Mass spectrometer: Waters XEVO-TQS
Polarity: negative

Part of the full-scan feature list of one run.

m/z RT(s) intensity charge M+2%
97.049 491 2.1e7 - -
97.113 491 2.1e7 - -
97.177 491 2.0e7 - -
96.729 491 2.0e7 - -
96.665 491 2.0e7 - -
96.857 491 1.9e7 - -
96.601 491 1.7e7 - -
96.537 491 1.7e7 - -
79.186 491 1.7e7 - -
78.482 491 1.6e7 - -
78.418 491 9.4e6 - -
175.029 494 7.9e6 - -
467.009 494 6.8e6 - -
466.689 494 6.7e6 - -
211.009 497 1.0e7 - -
211.201 497 8.5e6 - -
211.073 497 8.3e6 - -
211.265 497 8.1e6 - -
210.945 497 8.0e6 - -
210.881 497 7.9e6 - -
174.773 497 7.3e6 - -
174.709 497 6.8e6 - -
190.138 499 1.1e7 - -
210.753 499 8.2e6 - -
210.817 499 7.8e6 - -
196.860 502 2.8e7 - -
197.052 502 2.7e7 - -
196.924 502 2.7e7 - -
196.988 502 2.7e7 - -
197.116 502 2.4e7 - -
196.796 502 2.4e7 - -
196.732 502 2.1e7 - -
197.180 502 1.9e7 - -
197.244 502 1.8e7 - -
196.604 502 1.6e7 - -
196.668 502 1.5e7 - -
196.540 502 1.3e7 - -
196.476 502 1.2e7 - -
196.412 502 1.0e7 - -
197.308 502 7.9e6 - -
189.946 504 1.6e7 - -
190.010 504 1.2e7 - -
189.690 504 1.2e7 - -
189.882 504 1.1e7 - -
211.137 504 9.7e6 - -
189.626 504 8.7e6 - -
190.266 504 8.0e6 - -
210.625 504 7.6e6 - -
190.714 504 6.8e6 - -
190.074 507 1.3e7 - -
189.754 507 1.2e7 - -
190.202 507 1.1e7 - -
189.818 507 1.1e7 - -
191.162 507 9.0e6 - -
190.906 507 8.7e6 - -
191.098 507 8.5e6 - -
190.970 507 8.2e6 - -
190.650 507 8.1e6 - -
190.842 510 8.1e6 - -
191.034 510 7.9e6 - -
191.226 510 7.2e6 - -
195.004 536 7.2e6 - -
477.763 634 7.2e6 - -
478.019 652 9.8e6 - -
450.173 665 1.2e7 - -
449.981 665 1.1e7 - -
477.955 668 8.9e6 - -
478.595 668 6.7e6 - -
95.128 689 1.2e7 - -
95.192 689 1.0e7 - -
94.744 689 9.9e6 - -
77.137 689 7.1e6 - -
76.945 699 7.3e6 - -
118.881 699 7.2e6 - -
76.881 699 7.0e6 - -
76.689 702 7.7e6 - -
94.936 707 1.3e7 - -
94.872 707 1.1e7 - -
94.552 707 8.6e6 - -
77.009 707 7.2e6 - -
118.945 715 6.9e6 - -
119.009 715 6.8e6 - -
95.000 723 1.1e7 - -
95.064 726 1.1e7 - -
173.108 728 7.6e6 - -
94.808 731 1.1e7 - -
94.680 734 9.1e6 - -
154.926 739 7.2e6 - -
94.488 739 6.9e6 - -
94.616 742 1.0e7 - -
172.660 742 7.3e6 - -
173.044 744 8.7e6 - -
172.596 744 8.7e6 - -
172.980 744 8.5e6 - -
77.073 744 7.5e6 - -
76.753 744 6.7e6 - -
76.817 747 7.6e6 - -
172.916 765 7.7e6 - -
172.852 771 8.3e6 - -
